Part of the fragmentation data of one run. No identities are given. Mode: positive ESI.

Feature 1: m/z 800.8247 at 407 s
[645.758:11] [645.267:16] [644.756:51] [644.252:52] [508.697:7]
[491.697:7] [489.203:9] [488.687:64] [488.187:100] [350.128:49]
[342.128:9] [341.125:48] [332.117:15] [313.147:20]

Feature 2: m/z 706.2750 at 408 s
[556.112:5] [497.187:3] [415.109:5] [395.143:19] [394.142:100]
[387.110:4] [337.109:4] [335.124:12] [333.071:3] [273.107:5]
[272.114:8] [255.043:4] [250.125:6] [131.047:15]

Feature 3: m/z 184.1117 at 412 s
[184.112:100] [179.045:18] [178.058:11] [177.983:32] [170.041:28]
[169.089:11] [169.047:10] [168.083:15] [159.966:44] [143.957:16]
[141.956:16] [117.981:10] [98.982:10] [97.969:17]

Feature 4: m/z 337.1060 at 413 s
[337.103:100] [335.307:2] [335.126:12] [325.129:3] [322.089:2]
[301.250:2] [242.914:2] [236.084:2] [201.127:2] [201.095:2]
[175.039:2] [119.082:2] [109.099:3] [82.027:2]

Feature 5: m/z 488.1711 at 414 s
[488.172:100] [471.171:5] [470.155:9] [458.174:5] [274.072:5]
[273.060:22] [272.054:98] [269.171:5] [259.097:5] [245.068:7]
[244.063:54] [229.038:6] [201.042:11] [189.054:4]

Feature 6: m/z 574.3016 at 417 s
[574.300:23] [558.274:57] [557.271:100] [455.204:45] [437.192:18]
[419.181:21] [411.208:20] [395.191:40] [393.206:23] [335.167:20]
[217.047:19] [183.095:18] [161.061:26] [95.014:14]

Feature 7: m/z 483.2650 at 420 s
[481.187:8] [395.208:5] [390.139:6] [326.301:7] [268.177:13]
[251.070:7] [203.051:6] [201.110:13] [200.108:100] [196.113:8]
[182.092:5] [181.085:10] [158.061:14] [132.044:7]

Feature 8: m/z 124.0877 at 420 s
[124.087:100] [95.083:8]

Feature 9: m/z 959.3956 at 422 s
[649.269:3] [648.265:17] [647.262:45] [645.257:1] [644.755:4]
[644.253:4] [497.695:2] [497.193:3] [376.154:2] [354.139:6]
[353.136:29] [337.133:3] [336.129:20] [335.125:100]

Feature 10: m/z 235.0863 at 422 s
[235.088:43] [233.058:16] [229.015:11] [214.051:12] [212.071:22]
[206.902:13] [203.065:93] [196.051:13] [185.059:11] [184.038:100]
[175.033:83] [166.037:33] [161.034:14] [150.071:15]

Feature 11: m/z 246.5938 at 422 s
[241.051:79] [234.066:100] [229.085:37] [225.061:18] [207.052:25]
[202.048:19] [193.040:36] [190.052:23] [189.054:89] [188.033:21]
[178.062:25] [174.016:42] [164.062:23] [125.061:22]

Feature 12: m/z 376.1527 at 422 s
[376.153:2] [365.127:2] [360.808:3] [354.141:4] [353.135:33]
[352.123:2] [351.129:3] [341.095:2] [338.135:2] [336.130:10]
[335.127:100] [313.146:6] [258.084:4] [257.080:5]

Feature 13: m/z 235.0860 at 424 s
[235.089:60] [226.081:23] [221.077:10] [215.077:20] [207.057:13]
[204.168:10] [203.065:39] [202.219:11] [193.040:15] [186.034:10]
[184.040:23] [175.034:100] [166.026:11] [159.114:11]

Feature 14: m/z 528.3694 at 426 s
[528.364:100] [526.279:6] [525.143:7] [451.330:5] [368.129:5]
[311.228:5] [311.121:4] [301.252:5] [292.094:10] [242.119:5]
[238.123:12] [200.110:17] [196.112:5] [83.048:6]

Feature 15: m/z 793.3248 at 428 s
[630.620:2] [583.041:2] [534.225:2] [409.159:29] [408.158:100]
[407.466:2] [385.044:2] [345.154:2] [286.120:5] [265.141:9]
[264.138:43] [134.096:3] [131.048:15] [125.057:2]

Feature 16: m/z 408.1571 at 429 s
[408.163:92] [404.970:7] [346.028:7] [311.102:6] [304.131:10]
[286.118:12] [286.088:9] [266.142:8] [265.140:7] [264.140:61]
[157.095:6] [134.097:12] [132.054:18] [131.049:100]

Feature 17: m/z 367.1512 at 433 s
[367.155:100] [365.137:32] [349.189:11] [264.136:57] [243.134:14]
[202.033:14] [195.058:13] [132.056:17] [131.051:80] [131.026:13]
[128.933:12] [123.076:13] [121.039:13] [99.085:11]

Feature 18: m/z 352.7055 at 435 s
[351.156:49] [348.992:32] [339.109:100] [325.101:38] [324.089:50]
[317.184:32] [297.116:40] [282.159:32] [280.102:35] [272.100:71]
[248.147:46] [244.061:50] [193.044:41] [121.103:32]

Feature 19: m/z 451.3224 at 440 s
[451.326:100] [433.311:46] [415.298:11] [315.191:20] [292.124:9]
[200.109:10] [199.154:15] [175.147:9] [173.134:14] [161.130:16]
[133.103:12] [121.103:9] [117.072:10] [97.064:9]

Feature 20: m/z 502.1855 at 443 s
[502.188:100] [500.283:3] [483.350:4] [400.291:3] [399.294:3]
[382.287:3] [381.277:13] [287.075:6] [286.073:32] [259.095:7]
[258.077:39] [243.286:3] [242.284:6] [215.059:6]

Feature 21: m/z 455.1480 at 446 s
[455.147:100] [453.339:13] [361.070:41] [349.069:16] [281.114:16]
[229.084:16] [216.067:14] [215.072:41] [187.039:14] [183.078:16]
[175.038:48] [163.149:17] [147.046:17] [128.065:12]

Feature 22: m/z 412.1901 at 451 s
[396.213:4] [230.090:11] [229.087:100] [214.062:13] [213.058:9]
[211.086:5] [186.069:4] [185.114:4] [184.113:78] [183.101:4]
[183.083:4] [169.092:4] [159.077:6] [159.045:4]

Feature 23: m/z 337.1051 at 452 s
[337.108:100] [335.264:10] [335.123:33] [334.954:4] [318.232:4]
[316.242:5] [316.128:3] [312.906:3] [261.983:4] [236.103:4]
[234.902:3] [216.151:4] [170.084:3] [119.081:4]

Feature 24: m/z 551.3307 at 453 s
[551.336:100] [492.320:9] [491.313:19] [269.174:11] [268.170:76]
[267.156:8] [266.151:42] [250.157:5] [200.101:7] [198.130:8]
[196.113:16] [194.096:5] [181.090:8] [168.080:7]

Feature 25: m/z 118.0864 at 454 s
[118.087:100] [117.971:10]

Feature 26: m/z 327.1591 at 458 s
[327.156:100] [311.150:8] [295.137:9] [285.108:10] [273.119:11]
[271.094:23] [259.096:13] [241.048:28] [239.075:25] [230.892:12]
[225.098:8] [217.046:14] [211.070:13] [187.041:11]

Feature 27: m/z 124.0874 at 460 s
[124.089:100] [110.878:11]

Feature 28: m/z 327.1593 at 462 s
[305.083:33] [303.066:39] [297.113:35] [285.115:31] [271.219:31]
[271.098:100] [255.072:30] [241.047:50] [239.074:39] [217.048:31]
[193.049:72] [186.069:28] [175.072:36] [155.081:36]

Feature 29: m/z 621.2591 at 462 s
[621.261:100] [604.240:7] [340.121:21] [339.104:11] [338.105:66]
[324.121:9] [313.144:16] [311.107:7] [310.109:29] [282.144:6]
[277.217:6] [267.055:6] [252.131:7] [183.104:7]

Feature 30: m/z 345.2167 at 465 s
[345.214:100] [343.234:5] [336.785:7] [330.077:6] [324.067:8]
[275.991:5] [253.085:6] [251.100:13] [241.157:7] [233.092:22]
[153.064:5] [120.968:29] [105.036:5] [84.958:6]

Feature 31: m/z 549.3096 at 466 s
[549.312:11] [532.299:20] [531.304:15] [443.251:9] [428.226:9]
[268.173:11] [267.157:29] [266.154:100] [248.144:30] [233.122:11]
[196.114:18] [181.088:10] [168.085:11] [98.983:41]

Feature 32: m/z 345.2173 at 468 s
[345.220:100] [343.265:13] [343.227:28] [321.065:6] [299.018:6]
[258.041:7] [244.170:6] [243.175:8] [233.090:18] [220.134:6]
[203.177:8] [163.079:14] [123.038:21] [120.968:21]

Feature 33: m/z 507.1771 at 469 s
[507.176:100] [505.209:1] [487.209:2] [454.344:2] [348.071:2]
[313.144:3] [283.089:2] [281.076:2] [266.155:3] [266.085:8]
[265.084:23] [251.064:2] [190.056:2] [168.083:1]

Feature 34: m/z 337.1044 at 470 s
[337.102:100] [335.218:4] [335.127:5] [321.211:4] [315.703:7]
[315.191:6] [310.066:3] [277.177:4] [268.131:6] [263.069:4]
[211.107:6] [113.135:3] [98.984:18] [85.062:4]

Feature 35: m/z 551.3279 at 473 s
[551.330:16] [534.316:4] [533.314:16] [445.274:4] [269.172:16]
[268.170:100] [250.157:23] [212.107:11] [200.106:11] [198.127:8]
[194.096:10] [184.116:6] [182.098:9] [142.064:4]

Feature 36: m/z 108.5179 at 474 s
[100.132:20] [97.945:69] [96.009:100] [87.008:76]

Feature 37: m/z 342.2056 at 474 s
[340.119:57] [297.152:92] [289.987:62] [287.089:28] [271.116:29]
[255.112:29] [241.089:26] [239.133:29] [213.090:45] [187.040:25]
[185.042:35] [172.036:36] [163.075:25] [98.983:100]

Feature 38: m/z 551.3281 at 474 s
[551.330:14] [534.318:8] [533.315:22] [445.260:5] [269.174:15]
[268.170:100] [266.156:3] [250.159:18] [212.108:10] [201.109:3]
[200.107:7] [198.129:13] [182.096:5] [142.064:3]

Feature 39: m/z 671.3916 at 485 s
[390.167:5] [351.142:3] [350.147:14] [350.113:5] [349.142:100]
[346.244:7] [345.239:30] [343.235:4] [327.169:2] [244.173:3]
[243.173:22] [125.057:12] [81.066:2] [81.029:7]

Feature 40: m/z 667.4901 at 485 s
[656.838:6] [370.304:7] [349.141:53] [346.250:18] [345.238:100]
[343.225:12] [338.120:12] [337.106:13] [327.160:12] [264.894:6]
[243.170:29] [183.098:7] [125.058:19] [81.033:15]

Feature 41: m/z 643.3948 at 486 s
[350.147:7] [349.140:100] [346.240:11] [345.241:48] [344.225:7]
[343.223:9] [327.157:18] [322.149:6] [321.145:63] [299.165:17]
[243.172:11] [239.069:4] [231.106:6] [125.058:8]

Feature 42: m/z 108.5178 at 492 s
[98.513:100] [97.004:5] [96.008:14] [87.006:10]

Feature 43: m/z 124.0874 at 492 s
[124.089:100] [84.965:11] [83.061:16]

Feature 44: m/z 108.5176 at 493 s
[98.513:100] [97.519:13] [89.949:7] [87.008:10]

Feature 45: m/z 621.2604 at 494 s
[621.258:100] [438.159:7] [420.145:16] [341.124:7] [340.118:33]
[339.109:18] [338.104:45] [338.068:6] [323.076:11] [321.147:23]
[310.103:18] [284.058:8] [282.154:7] [252.140:19]

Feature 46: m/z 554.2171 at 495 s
[554.219:100] [536.206:9] [533.325:4] [445.262:3] [379.262:3]
[339.105:7] [338.102:14] [322.121:3] [311.112:3] [310.109:21]
[308.055:5] [292.102:4] [284.057:3] [270.044:3]

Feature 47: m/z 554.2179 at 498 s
[554.219:100] [536.208:8] [535.221:16] [339.106:6] [338.100:26]
[327.164:8] [310.107:17] [298.070:7] [288.090:7] [287.071:8]
[286.073:36] [271.095:13] [258.077:17] [257.086:6]

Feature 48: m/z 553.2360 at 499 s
[553.231:100] [550.309:23] [535.226:32] [532.306:29] [527.225:24]
[327.159:84] [311.105:34] [310.112:43] [288.078:24] [286.069:77]
[271.100:45] [268.172:39] [267.158:25] [258.077:58]

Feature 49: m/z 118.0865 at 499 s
[118.086:100] [117.962:10] [117.065:6] [116.974:6]

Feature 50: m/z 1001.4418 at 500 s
[677.294:3] [676.295:14] [675.293:40] [671.391:2] [390.170:3]
[368.153:7] [367.150:27] [351.151:2] [350.145:16] [349.141:100]
[346.242:1] [345.242:2]

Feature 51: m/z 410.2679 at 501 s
[410.268:100] [408.245:6] [364.159:6] [289.024:6] [246.086:7]
[181.070:5] [180.067:58] [164.069:7] [152.069:4] [146.098:5]
[136.067:4] [121.030:41] [119.085:6] [107.049:6]

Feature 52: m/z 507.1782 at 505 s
[507.174:100] [337.129:6] [322.111:6] [314.146:14] [313.141:54]
[273.963:7] [271.099:7] [265.082:8] [259.099:8] [257.080:11]
[215.035:8] [201.130:5] [179.994:7] [131.050:8]

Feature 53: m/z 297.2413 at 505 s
[297.239:100] [274.087:9] [266.072:8] [232.938:11] [231.102:20]
[228.078:8] [227.965:11] [214.056:8] [184.046:10] [175.038:28]
[167.114:7] [167.084:7] [147.043:21] [97.994:10]

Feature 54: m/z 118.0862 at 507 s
[118.087:100] [104.949:8]

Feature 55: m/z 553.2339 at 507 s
[553.233:81] [536.220:9] [528.006:7] [521.543:8] [361.254:7]
[288.084:12] [287.077:17] [286.072:100] [268.178:8] [259.077:7]
[258.077:67] [242.280:7] [233.117:8] [181.090:8]

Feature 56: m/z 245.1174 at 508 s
[245.115:100] [238.893:6] [234.030:13] [230.090:8] [210.073:16]
[203.084:5] [197.101:12] [190.057:13] [189.056:48] [184.045:6]
[176.041:10] [133.087:7] [132.053:7] [131.052:13]

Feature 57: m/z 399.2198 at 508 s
[399.219:41] [382.202:21] [381.205:100] [343.191:8] [327.164:9]
[325.143:16] [314.090:9] [313.144:56] [300.235:7] [278.097:7]
[269.081:17] [258.085:9] [257.084:10] [254.915:10]

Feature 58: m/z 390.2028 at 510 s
[390.207:100] [388.058:7] [369.004:8] [349.144:14] [262.914:7]
[249.066:8] [241.152:8] [238.071:8] [232.004:11] [207.174:8]
[203.099:9] [196.115:6] [165.070:9] [109.063:6]

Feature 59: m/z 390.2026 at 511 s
[390.201:100] [379.930:11] [350.895:12] [349.144:18] [349.018:11]
[346.938:11] [331.878:11] [321.091:10] [287.847:11] [269.118:11]
[240.904:11] [225.043:9] [173.995:10] [121.027:12]

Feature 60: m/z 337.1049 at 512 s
[337.104:100] [335.303:6] [335.162:39] [335.060:7] [322.153:9]
[315.104:6] [300.905:8] [297.137:7] [291.691:8] [246.116:6]
[241.045:6] [183.062:6] [175.038:6] [174.007:6]

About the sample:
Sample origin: Citrus sinensis
Instrument: maXis 4G
Preparation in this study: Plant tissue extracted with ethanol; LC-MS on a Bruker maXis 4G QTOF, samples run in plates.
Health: Sick
Material: Roots
Strain: Valencia
Genotype: rootstock: Swingle
Hlb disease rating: 4
Study: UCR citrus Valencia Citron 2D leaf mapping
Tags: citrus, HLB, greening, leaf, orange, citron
